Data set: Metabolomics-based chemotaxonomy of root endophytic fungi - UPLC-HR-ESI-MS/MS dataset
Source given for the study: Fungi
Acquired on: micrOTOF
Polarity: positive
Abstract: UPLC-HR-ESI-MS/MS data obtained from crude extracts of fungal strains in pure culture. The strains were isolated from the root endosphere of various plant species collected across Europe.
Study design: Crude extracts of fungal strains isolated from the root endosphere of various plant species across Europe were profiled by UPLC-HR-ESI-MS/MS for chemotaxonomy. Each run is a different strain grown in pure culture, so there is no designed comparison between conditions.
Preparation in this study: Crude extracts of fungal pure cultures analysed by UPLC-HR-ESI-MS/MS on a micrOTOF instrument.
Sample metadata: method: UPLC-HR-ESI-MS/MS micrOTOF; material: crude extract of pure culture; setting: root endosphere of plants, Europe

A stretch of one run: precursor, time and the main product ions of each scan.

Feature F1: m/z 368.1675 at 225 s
Large (20-100%) at m/z 99.060,99.067,100.030,100.036,100.043,109.094,118.033,120.043,129.108,140.024,152.057,163.089,165.009,174.097,190.033,193.074,247.062,251.001,257.105,352.336.

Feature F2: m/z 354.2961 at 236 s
Large (20-100%) at m/z 109.107,117.049,120.907,123.061,139.019,142.099,147.934,162.004,167.046,180.055,180.080,215.981,236.106,237.131,297.961.

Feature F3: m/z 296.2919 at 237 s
Large (20-100%) at m/z 105.059,106.090,113.144,113.963,115.972,124.985,133.063,134.098,140.039,144.036,149.064,161.035,194.055,219.044,221.089,278.120.

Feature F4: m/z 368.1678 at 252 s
Large (20-100%) at m/z 96.012,96.018,108.022,125.034,126.030,136.092,139.049,140.039,141.109,162.190,163.064,168.099,178.024,187.093,196.068,206.046,216.028,225.035,235.131,242.057,257.972,311.935.

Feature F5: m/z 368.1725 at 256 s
Large (20-100%) at m/z 109.048,113.036,134.062,139.019,143.100,146.048,166.046,172.950,186.182,189.044,199.947,207.086,221.136,222.091,234.975,279.987,355.203.

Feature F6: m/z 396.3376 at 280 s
Large (20-100%) at m/z 107.080,139.056,146.117,152.072,154.052,157.046,165.009,174.021,177.017,183.988,186.052,188.076,188.992,198.978,199.086,208.038,236.115,237.092,269.930,279.180.

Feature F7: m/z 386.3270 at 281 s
Large (20-100%) at m/z 121.061,124.992,131.071,134.842,136.084,151.001,155.039,171.060,190.041,194.072,195.020,205.053,213.933,223.077,223.238,240.134,281.136,282.117,312.059.

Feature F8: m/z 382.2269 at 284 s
Large (20-100%) at m/z 98.064,98.070,110.071,136.040,137.116,169.138,173.001,193.056,195.118,229.064,236.047,238.924,242.057,242.106,252.019,261.041,263.087,281.126,284.169,291.095,337.031.

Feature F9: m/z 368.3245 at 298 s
Large (20-100%) at m/z 111.013,125.020,130.048,145.021,146.985,166.055,176.114,194.055,204.027,214.193,222.072,265.007,272.021,321.964,354.150.

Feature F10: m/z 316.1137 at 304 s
Large (20-100%) at m/z 100.024,100.030,100.036,100.864,100.870,100.877,121.054,139.131,146.117,151.009,161.132,163.073,171.060,183.979,196.104,202.180,209.801,216.019,233.061,294.039.

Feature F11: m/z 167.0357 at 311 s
Large (20-100%) at m/z 103.051,108.062,109.094,126.837.

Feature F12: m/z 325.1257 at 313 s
Large (20-100%) at m/z 113.057,116.959,129.823,141.048,150.985,165.058,185.083,205.071,222.082.

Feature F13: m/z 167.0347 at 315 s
Large (20-100%) at m/z 105.365,141.622,141.630,141.637.

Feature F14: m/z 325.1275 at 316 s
Large (20-100%) at m/z 113.050,118.061,195.109,213.079.

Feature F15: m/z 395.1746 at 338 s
Large (20-100%) at m/z 111.080,119.994,130.033,139.124,140.958,143.092,163.958,188.059,189.071,271.111,290.012,292.125,305.752,351.037.

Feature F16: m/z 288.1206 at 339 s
Large (20-100%) at m/z 94.994,95.000,95.007,130.998,131.974,158.003,165.098,172.000,184.100,245.149,272.241.

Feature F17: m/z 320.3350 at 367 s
Large (20-100%) at m/z 150.050,160.987,162.020,176.122,189.123.

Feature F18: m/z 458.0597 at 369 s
Large (20-100%) at m/z 144.051,157.070,172.984,172.992,174.063,182.029,182.037,200.118,201.116,203.130,212.014,218.124,222.138,223.058,223.067,243.095,269.961,312.025,312.036,333.218,333.229,357.156.

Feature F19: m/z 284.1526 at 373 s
Large (20-100%) at m/z 118.054,120.029,124.035,132.062,148.034,149.025,149.988,150.050,151.040,157.062,202.081,202.108.

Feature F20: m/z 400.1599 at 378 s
Large (20-100%) at m/z 102.099,102.131,111.013,120.029,151.048,154.037,154.968,177.981,198.182,199.113,209.074,237.034,240.202,282.053,305.119,314.104,359.248,385.047.

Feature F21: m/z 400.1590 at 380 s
Large (20-100%) at m/z 99.067,99.073,99.079,109.061,126.973,145.074,150.043,173.996,180.072,181.147,182.089,185.057,193.118,193.153,254.992,283.131,297.140.

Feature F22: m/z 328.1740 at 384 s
Large (20-100%) at m/z 97.079,97.086,97.092,97.098,102.948,107.047,119.050,124.007,233.158,249.113,270.233,314.171.

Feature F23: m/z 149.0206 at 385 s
Large (20-100%) at m/z 124.935.

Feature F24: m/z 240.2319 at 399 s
Large (20-100%) at m/z 104.059,109.028,118.019,119.050,121.096,122.069,123.124,132.047,133.063,147.039,150.089,193.047,205.071,206.110.

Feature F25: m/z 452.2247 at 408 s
Large (20-100%) at m/z 122.083,141.094,152.080,166.997,174.063,202.090,202.117,219.044,236.076,241.030,248.152,273.143,279.032,292.092,319.212,332.106,351.144,374.269.

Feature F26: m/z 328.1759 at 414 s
Large (20-100%) at m/z 99.048,99.054,99.060,99.067,99.073,133.063,135.056.
Small (0-20%) at m/z 99.079,181.909,217.749.

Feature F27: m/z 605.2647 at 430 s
Large (20-100%) at m/z 136.025,136.032,136.040,136.047,170.031,195.109,214.054,214.063,233.100,233.109,247.012,247.022,247.032,249.023,249.033,249.163,259.167,259.177,266.135,381.169,381.181,409.180.

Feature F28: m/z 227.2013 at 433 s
Large (20-100%) at m/z 99.960,99.966,99.973,99.979,100.113,100.119,100.125,116.952,116.959,116.966,155.974,155.982,155.990,155.998,156.006.
Small (0-20%) at m/z 99.954,99.986,100.106,100.132,116.946,116.973,156.013.

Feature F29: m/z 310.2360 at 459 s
Large (20-100%) at m/z 218.134,235.053,258.064,276.153,281.008,306.129.

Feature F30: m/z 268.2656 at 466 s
Large (20-100%) at m/z 194.108,194.117,194.126,194.134,194.143.
Small (0-20%) at m/z 189.927,194.152.

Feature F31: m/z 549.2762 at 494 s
Large (20-100%) at m/z 180.985,183.162,188.059,189.106,202.885,256.068,322.021,329.184,355.107,361.056,375.978,404.096,411.380,411.406,443.145,445.689,474.028,492.090,533.239,545.273,546.253.

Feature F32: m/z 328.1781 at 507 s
Large (20-100%) at m/z 151.017,171.118,295.194.
Small (0-20%) at m/z 235.062.

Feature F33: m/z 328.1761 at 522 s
Large (20-100%) at m/z 98.978,98.985,98.991,98.997,107.028,116.109,235.131.
Small (0-20%) at m/z 99.004.

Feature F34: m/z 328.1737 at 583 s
Large (20-100%) at m/z 130.969,132.084,186.234.

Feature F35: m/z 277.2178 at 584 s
Large (20-100%) at m/z 105.059,105.066,105.072,105.079,105.085.

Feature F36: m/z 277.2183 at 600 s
Large (20-100%) at m/z 121.096,148.963,149.017,178.032,202.045,204.054.

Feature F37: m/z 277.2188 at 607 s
Large (20-100%) at m/z 107.087,156.855,164.992.

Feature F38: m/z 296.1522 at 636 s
Large (20-100%) at m/z 109.061,122.097,123.047,149.033,152.057,180.106,202.072,248.973,264.986,266.996,285.026.

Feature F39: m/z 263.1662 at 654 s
Large (20-100%) at m/z 115.058,121.033,121.068,123.054,134.084,146.040,151.040,151.079,158.099,177.059,199.992.

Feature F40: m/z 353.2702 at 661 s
Large (20-100%) at m/z 118.040,131.005,158.962,161.003,161.988,177.160,204.081,222.034,224.026,254.019,329.172,331.909,333.276,349.219.

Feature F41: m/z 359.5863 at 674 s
Large (20-100%) at m/z 95.081,95.087,95.093,113.090,125.141,135.071,159.035,170.222,171.209,176.991,294.017.

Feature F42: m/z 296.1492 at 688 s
Large (20-100%) at m/z 97.023,97.029,97.035,97.042,109.021,124.028,149.041,206.986.
Small (0-20%) at m/z 97.017.

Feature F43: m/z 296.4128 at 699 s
Large (20-100%) at m/z 100.928,100.934,123.040,138.047,146.032,202.063,203.184,208.120.

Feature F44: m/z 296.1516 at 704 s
Large (20-100%) at m/z 140.988,153.061.

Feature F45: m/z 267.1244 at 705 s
Large (20-100%) at m/z 105.020,167.992,171.983.

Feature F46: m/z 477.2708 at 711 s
Large (20-100%) at m/z 167.983,169.039,175.045,175.095,196.059,199.023,199.041,199.974,209.056,213.023,231.019,255.063,283.270,327.664,395.284,417.197,447.245,474.346,475.287.

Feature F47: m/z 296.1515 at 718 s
Large (20-100%) at m/z 101.049,101.055,101.062,125.048,149.048,150.066,154.052,213.209.
Small (0-20%) at m/z 101.042,101.068.

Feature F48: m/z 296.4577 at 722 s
Large (20-100%) at m/z 182.947,184.885,215.981,268.003.

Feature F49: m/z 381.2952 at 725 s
Large (20-100%) at m/z 111.107,157.094,244.931,295.129,307.687,320.018.

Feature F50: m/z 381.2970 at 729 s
Large (20-100%) at m/z 127.095,202.958,302.882,311.162.
Small (0-20%) at m/z 203.202.

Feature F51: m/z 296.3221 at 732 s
Large (20-100%) at m/z 119.043,120.050,129.072,142.038,177.143,179.161,180.063,188.059,190.041,216.000.

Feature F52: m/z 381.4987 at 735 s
Large (20-100%) at m/z 95.068,95.075,95.081,95.087,144.822,218.781,235.247,356.197.
Small (0-20%) at m/z 95.093,95.099.
